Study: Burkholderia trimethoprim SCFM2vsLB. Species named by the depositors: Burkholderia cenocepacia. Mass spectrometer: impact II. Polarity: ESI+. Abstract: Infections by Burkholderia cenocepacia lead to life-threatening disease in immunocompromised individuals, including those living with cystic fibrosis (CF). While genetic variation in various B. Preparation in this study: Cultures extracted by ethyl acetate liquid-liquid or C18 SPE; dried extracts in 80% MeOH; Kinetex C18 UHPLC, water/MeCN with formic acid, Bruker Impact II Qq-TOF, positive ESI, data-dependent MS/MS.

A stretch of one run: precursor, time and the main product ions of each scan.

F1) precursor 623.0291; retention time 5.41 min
125.9908 119
248.9799 94
269.9375 196
287.9472 99
289.9437 186
290.9279 115
291.9376 107
331.9538 288
333.9500 109
351.9613 255
353.9536 111
393.9695 399
413.9761 297
415.9726 215
455.9863 199
457.9850 101
475.9931 295
477.9884 507
540.0075 821
541.0087 132
558.0180 267
623.0323 999

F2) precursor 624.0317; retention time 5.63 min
331.9536 39
393.9701 61
413.9734 31
415.9710 29
455.9870 22
475.9926 37
477.9889 54
540.0050 106
558.0163 41
622.0281 999
624.0316 29

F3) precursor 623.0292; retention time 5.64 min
125.9906 166
267.9417 92
269.9366 172
274.9318 100
287.9476 103
289.9437 254
290.9287 150
291.9386 111
311.9476 96
331.9522 256
351.9603 247
373.9629 102
393.9712 511
413.9776 280
415.9697 289
455.9864 362
457.9840 120
475.9929 300
477.9890 470
540.0062 884
558.0166 198
623.0303 999

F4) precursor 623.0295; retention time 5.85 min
125.9913 202
269.9351 143
274.9321 126
287.9466 120
289.9430 222
290.9273 159
291.9386 149
331.9528 363
333.9492 115
351.9599 247
353.9548 116
393.9704 502
413.9773 319
415.9721 356
455.9862 343
457.9840 121
475.9963 323
477.9907 589
540.0057 868
541.0075 165
558.0161 377
623.0317 999

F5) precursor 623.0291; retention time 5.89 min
269.9393 113
287.9497 113
289.9432 178
291.9380 95
329.9588 96
331.9532 209
333.9507 102
351.9589 203
393.9707 311
413.9769 232
415.9740 188
455.9865 223
475.9937 222
477.9880 422
540.0060 667
558.0186 260
623.0313 999

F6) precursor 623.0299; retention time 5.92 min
125.9915 146
269.9360 166
289.9431 238
290.9275 112
291.9378 117
329.9574 104
331.9524 332
351.9612 200
353.9542 148
393.9701 488
413.9774 275
415.9735 255
455.9868 283
475.9931 354
477.9897 473
540.0060 841
558.0177 297
623.0311 999

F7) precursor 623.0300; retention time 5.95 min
125.9917 105
269.9373 119
289.9434 181
290.9266 152
291.9393 187
331.9522 260
333.9473 112
351.9605 220
353.9565 115
393.9707 465
413.9760 268
415.9731 297
455.9873 269
475.9938 323
477.9900 461
540.0059 864
558.0170 296
623.0318 999

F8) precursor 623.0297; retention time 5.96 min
125.9915 154
269.9359 149
287.9465 113
289.9437 170
331.9548 225
351.9589 208
393.9701 477
413.9753 248
415.9741 254
455.9896 212
475.9939 335
477.9910 371
540.0067 741
558.0180 275
623.0317 999

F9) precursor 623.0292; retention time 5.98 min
125.9910 149
269.9370 171
289.9417 157
331.9532 261
351.9592 174
393.9704 367
413.9765 329
415.9706 152
455.9850 289
475.9931 303
477.9886 421
540.0062 723
558.0144 283
623.0312 999

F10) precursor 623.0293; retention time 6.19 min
125.9913 130
269.9364 146
287.9477 101
289.9435 175
291.9386 129
329.9569 106
331.9539 212
333.9510 101
351.9586 188
353.9549 146
393.9696 308
413.9779 209
415.9731 199
455.9875 195
475.9937 313
477.9890 349
540.0052 761
558.0187 303
623.0305 999

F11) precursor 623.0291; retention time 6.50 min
125.9913 163
269.9374 159
287.9472 96
289.9425 224
290.9259 121
331.9542 273
351.9595 259
353.9542 102
393.9705 444
413.9762 272
415.9706 227
455.9870 271
475.9932 301
477.9903 413
540.0057 846
558.0159 305
623.0302 999

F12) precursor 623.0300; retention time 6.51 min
125.9913 124
186.9629 102
269.9376 156
289.9423 246
291.9403 143
309.9513 91
311.9476 122
331.9526 306
351.9594 187
393.9699 470
413.9756 274
415.9738 350
455.9865 301
475.9937 344
477.9898 515
540.0074 827
541.0100 140
558.0172 244
623.0312 999

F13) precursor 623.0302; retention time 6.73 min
125.9913 89
186.9618 94
269.9345 162
274.9319 111
287.9477 130
289.9434 219
290.9275 185
291.9390 123
329.9574 107
331.9527 420
351.9586 214
352.9470 136
371.9666 99
393.9723 386
413.9768 309
415.9731 260
455.9865 366
475.9934 428
477.9897 362
540.0067 685
558.0159 356
623.0301 999

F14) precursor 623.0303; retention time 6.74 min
125.9907 190
269.9369 133
287.9476 138
289.9430 228
290.9264 157
329.9582 145
331.9547 367
333.9474 134
351.9580 258
393.9714 575
395.9644 120
413.9768 337
415.9727 274
455.9888 332
457.9814 146
475.9934 292
477.9912 553
540.0064 943
541.0098 129
558.0156 360
623.0323 999

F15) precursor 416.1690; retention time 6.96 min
131.0597 718
132.0638 46
183.0541 54
185.0697 95
199.0852 136
200.0821 74
217.0964 271
315.1232 608
316.1277 121
330.1354 508
331.1382 99
416.1705 999

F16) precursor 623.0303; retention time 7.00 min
125.9910 158
269.9363 194
274.9323 112
289.9416 196
290.9290 155
331.9541 258
351.9574 175
393.9695 488
413.9759 282
415.9724 282
455.9864 307
475.9957 296
477.9863 302
540.0057 741
558.0151 263
623.0305 999

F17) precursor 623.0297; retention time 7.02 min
125.9908 165
186.9615 83
269.9355 104
289.9426 166
331.9542 262
351.9587 185
373.9626 85
393.9715 345
413.9790 216
415.9714 185
455.9872 309
475.9932 234
477.9886 359
540.0060 682
558.0178 220
623.0324 999

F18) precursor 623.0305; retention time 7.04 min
125.9904 161
269.9366 233
289.9420 271
290.9267 214
291.9394 120
311.9467 162
331.9536 359
333.9489 113
351.9603 263
393.9706 561
413.9748 292
415.9732 245
455.9881 391
457.9821 114
475.9919 339
477.9888 490
540.0074 938
558.0163 395
623.0309 999

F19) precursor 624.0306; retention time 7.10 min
125.9901 30
269.9372 31
289.9427 34
331.9523 40
351.9598 38
353.9532 23
393.9715 63
413.9794 49
415.9726 29
455.9856 44
475.9928 53
477.9884 81
540.0060 122
558.0167 54
622.0270 999
624.0321 34

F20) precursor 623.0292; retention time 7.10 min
125.9908 112
269.9351 142
289.9423 194
291.9372 114
311.9460 93
329.9571 119
331.9537 335
351.9605 230
353.9549 107
393.9720 382
413.9788 233
415.9722 241
455.9875 307
475.9906 323
477.9885 298
540.0046 751
558.0155 261
623.0307 999

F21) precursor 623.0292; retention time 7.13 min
125.9911 214
269.9366 207
287.9485 141
289.9435 182
290.9289 243
291.9376 160
329.9583 134
331.9525 355
351.9606 239
393.9706 576
413.9754 328
415.9707 252
455.9867 351
475.9934 394
477.9891 611
540.0045 882
541.0079 164
558.0155 339
623.0307 999

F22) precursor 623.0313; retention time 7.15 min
125.9908 186
269.9360 179
289.9428 220
291.9391 134
331.9538 407
333.9482 119
351.9579 172
353.9552 166
373.9622 110
393.9701 505
413.9774 348
415.9715 277
455.9883 290
475.9948 372
477.9893 534
540.0055 835
558.0189 263
623.0326 999

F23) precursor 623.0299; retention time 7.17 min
125.9918 116
269.9370 98
274.9284 104
287.9471 101
289.9411 257
290.9265 100
291.9387 130
331.9531 237
351.9588 139
353.9561 113
393.9709 408
413.9755 256
415.9718 245
455.9867 250
475.9956 253
477.9891 462
540.0066 850
558.0170 280
623.0329 999

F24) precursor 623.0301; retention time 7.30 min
125.9908 100
269.9362 107
331.9543 243
351.9606 155
393.9714 326
413.9762 204
415.9735 165
455.9863 265
457.9854 121
475.9945 235
477.9889 367
540.0055 738
558.0138 292
623.0333 999

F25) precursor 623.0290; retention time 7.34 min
125.9912 145
269.9358 200
287.9454 108
289.9424 198
290.9258 164
331.9540 422
351.9596 202
393.9700 538
413.9775 338
415.9704 271
455.9882 395
475.9933 410
477.9891 524
540.0055 911
541.0126 147
558.0157 334
623.0317 999

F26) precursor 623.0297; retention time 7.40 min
125.9908 176
269.9380 196
287.9461 115
289.9454 171
290.9286 106
291.9373 137
331.9533 313
351.9598 219
393.9706 532
413.9749 303
415.9718 275
455.9865 306
475.9938 320
477.9903 365
540.0059 805
558.0180 274
623.0324 999

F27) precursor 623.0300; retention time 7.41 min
125.9903 120
267.9417 111
269.9379 171
287.9463 141
289.9435 233
290.9270 193
291.9377 155
311.9471 118
331.9552 358
351.9597 210
373.9638 134
393.9694 557
413.9775 321
415.9702 257
455.9893 371
475.9933 302
477.9888 574
540.0060 745
558.0184 349
623.0297 999

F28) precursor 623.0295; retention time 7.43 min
125.9905 127
269.9373 153
274.9307 95
287.9456 121
289.9422 165
291.9398 150
331.9532 312
351.9592 175
353.9555 127
393.9705 416
413.9761 215
415.9707 196
455.9872 343
475.9949 345
477.9879 499
540.0071 713
541.0044 155
558.0166 322
623.0311 999

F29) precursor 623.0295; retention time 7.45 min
125.9903 146
269.9365 212
289.9424 239
331.9531 358
351.9588 216
393.9698 514
413.9770 245
415.9735 274
455.9873 339
475.9933 375
477.9890 447
540.0051 851
558.0177 339
623.0297 999

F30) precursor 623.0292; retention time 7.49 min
125.9916 151
186.9633 114
269.9369 141
289.9421 153
290.9284 123
291.9395 98
329.9571 142
331.9517 311
333.9494 114
351.9594 160
393.9707 469
413.9781 231
415.9709 159
455.9861 276
475.9951 330
477.9883 436
540.0063 720
558.0173 318
623.0311 999

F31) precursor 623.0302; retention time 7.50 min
125.9897 108
269.9355 130
274.9308 122
287.9482 129
289.9432 226
290.9271 134
291.9382 123
331.9545 276
351.9603 196
353.9579 135
393.9710 367
413.9771 237
415.9726 267
455.9890 366
475.9951 287
477.9897 432
540.0061 828
558.0159 254
623.0296 999

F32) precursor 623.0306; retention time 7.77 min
125.9906 209
274.9310 132
287.9470 145
289.9430 223
290.9254 125
291.9389 136
311.9453 124
331.9535 292
351.9601 216
353.9545 113
393.9704 440
413.9747 280
415.9739 210
455.9857 327
475.9917 299
477.9892 490
540.0054 646
541.0098 130
558.0151 293
623.0328 999

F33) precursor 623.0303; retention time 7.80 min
125.9901 160
269.9359 109
289.9430 168
290.9265 140
331.9538 280
351.9592 155
393.9700 427
413.9751 242
415.9742 226
455.9879 210
475.9935 313
477.9885 419
540.0071 686
558.0157 290
623.0314 999

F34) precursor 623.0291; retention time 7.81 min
125.9913 149
269.9367 208
289.9423 294
290.9272 157
311.9485 136
331.9525 351
351.9611 255
393.9701 570
413.9775 281
415.9728 259
455.9855 340
475.9937 418
477.9887 454
540.0070 770
558.0172 331
623.0328 999

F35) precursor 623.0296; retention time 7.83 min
125.9900 173
269.9385 177
289.9456 236
331.9557 299
333.9485 115
351.9613 167
352.9450 142
373.9628 131
393.9702 494
413.9752 289
415.9734 266
455.9865 393
475.9967 365
477.9884 479
540.0067 999
558.0172 288
623.0311 971

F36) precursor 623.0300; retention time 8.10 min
125.9910 193
186.9615 115
269.9359 136
287.9467 202
289.9406 241
290.9269 184
291.9398 172
329.9578 168
331.9533 303
333.9496 134
351.9594 236
353.9542 145
393.9695 526
395.9664 134
413.9764 350
415.9740 170
455.9860 359
475.9933 322
477.9883 451
540.0054 911
558.0184 288
623.0316 999

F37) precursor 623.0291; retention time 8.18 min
125.9912 129
289.9418 194
290.9274 154
329.9584 158
331.9530 275
351.9615 201
393.9709 494
413.9750 261
415.9745 217
455.9883 298
475.9937 459
477.9887 553
540.0054 851
558.0173 369
623.0300 999

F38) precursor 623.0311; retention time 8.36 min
269.9379 184
289.9433 202
291.9411 118
331.9534 264
351.9606 184
393.9694 359
413.9762 311
415.9737 185
455.9879 237
475.9948 310
477.9896 515
540.0048 675
558.0172 347
623.0310 999

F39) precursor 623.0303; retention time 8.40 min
125.9902 127
245.9355 116
269.9372 178
274.9322 119
289.9439 230
290.9295 128
291.9392 133
311.9468 119
331.9538 368
351.9589 223
353.9562 115
393.9697 507
413.9759 249
415.9716 239
455.9864 290
475.9920 322
477.9886 477
540.0071 959
558.0163 271
623.0320 999

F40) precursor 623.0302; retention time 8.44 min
125.9910 137
248.9813 112
289.9431 210
331.9530 278
351.9582 225
393.9713 404
413.9774 273
415.9723 189
455.9861 306
457.9820 134
475.9941 264
477.9889 443
540.0058 835
558.0182 298
623.0312 999

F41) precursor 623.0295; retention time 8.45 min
289.9421 189
331.9533 228
393.9712 373
413.9773 184
415.9713 179
455.9864 161
475.9939 280
477.9885 312
540.0070 643
558.0162 204
623.0323 999

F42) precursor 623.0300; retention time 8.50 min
269.9371 122
289.9411 182
331.9536 241
351.9607 207
393.9709 397
413.9775 230
415.9713 145
455.9861 241
475.9940 212
477.9896 309
540.0049 720
558.0167 251
623.0317 999

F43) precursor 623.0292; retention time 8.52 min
125.9920 157
269.9350 152
289.9435 225
290.9259 105
331.9541 297
351.9597 171
393.9706 443
413.9755 228
415.9711 244
455.9867 263
475.9936 295
477.9889 338
540.0054 743
558.0175 293
623.0306 999

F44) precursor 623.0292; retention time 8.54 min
125.9912 199
269.9368 151
289.9425 119
291.9396 133
331.9533 196
351.9613 147
393.9715 268
413.9751 187
415.9737 243
455.9868 233
475.9951 325
477.9899 425
540.0048 835
558.0167 243
623.0317 999

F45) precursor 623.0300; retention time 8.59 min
269.9366 166
274.9320 112
289.9437 254
331.9534 300
351.9592 210
393.9688 407
413.9752 214
415.9700 241
455.9868 296
475.9936 328
477.9889 511
540.0056 822
558.0163 369
623.0313 999

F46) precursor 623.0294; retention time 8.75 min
125.9920 200
269.9353 228
289.9433 298
290.9269 147
291.9397 170
311.9483 150
331.9527 348
351.9596 223
393.9709 522
413.9774 352
415.9723 204
455.9866 304
475.9929 479
477.9882 447
540.0048 901
558.0157 293
623.0312 999

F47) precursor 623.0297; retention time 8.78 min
125.9903 176
269.9355 175
289.9430 238
329.9592 125
331.9537 307
351.9590 194
393.9686 364
413.9767 250
415.9723 216
455.9871 274
475.9920 270
477.9897 458
540.0051 812
558.0166 322
623.0330 999

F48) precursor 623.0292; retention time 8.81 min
289.9413 164
331.9532 250
351.9574 202
393.9680 279
413.9767 185
415.9709 195
455.9879 194
475.9937 269
477.9882 376
540.0056 760
558.0179 326
623.0321 999

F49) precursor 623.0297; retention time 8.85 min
125.9909 141
269.9362 111
289.9424 180
290.9277 120
331.9521 207
351.9582 196
373.9623 126
393.9699 362
413.9763 194
415.9734 201
455.9873 288
475.9933 379
477.9891 394
540.0052 729
558.0169 275
623.0314 999

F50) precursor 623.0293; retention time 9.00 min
125.9915 138
269.9368 150
274.9306 153
290.9267 213
331.9516 277
351.9599 163
393.9720 517
415.9688 224
455.9853 310
475.9934 352
477.9895 419
540.0065 825
558.0153 221
623.0302 999

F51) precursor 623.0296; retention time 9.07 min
125.9913 171
289.9414 195
331.9557 282
393.9706 411
413.9768 273
455.9871 285
475.9946 317
477.9860 371
540.0050 867
558.0181 238
623.0330 999

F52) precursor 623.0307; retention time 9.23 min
331.9534 400
351.9621 183
393.9719 361
455.9874 326
477.9905 581
540.0049 800
558.0173 260
623.0312 999

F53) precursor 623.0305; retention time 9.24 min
125.9900 164
269.9387 223
289.9426 266
291.9388 154
331.9528 394
393.9715 483
413.9756 232
415.9723 307
455.9879 424
475.9962 348
477.9881 342
540.0067 934
558.0159 382
623.0308 999

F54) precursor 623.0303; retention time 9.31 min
331.9548 189
393.9716 394
455.9869 233
475.9927 286
477.9890 446
540.0084 695
558.0169 247
623.0320 999

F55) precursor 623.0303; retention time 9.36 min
331.9514 332
393.9706 361
455.9870 294
475.9969 328
477.9876 561
540.0038 860
623.0306 999

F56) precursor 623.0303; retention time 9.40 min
393.9726 272
413.9754 245
475.9929 314
477.9905 377
540.0059 769
623.0317 999

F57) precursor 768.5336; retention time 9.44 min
376.2590 999
377.2624 222
378.2647 24
393.2852 305
394.2873 89
395.2869 16
398.2409 12

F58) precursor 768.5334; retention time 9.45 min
376.2588 999
377.2620 229
378.2651 23
393.2850 276
394.2874 80
395.2863 11
398.2404 12

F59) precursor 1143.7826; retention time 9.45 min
376.2590 999
377.2627 214
378.2644 26
393.2850 442
394.2855 118
751.5083 31
752.5134 22
768.5379 150
769.5380 63

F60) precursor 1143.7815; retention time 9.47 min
376.2590 999
377.2627 210
378.2652 27
393.2850 441
394.2879 109
751.5085 36
752.5123 18
768.5375 130
769.5400 57
770.5436 17
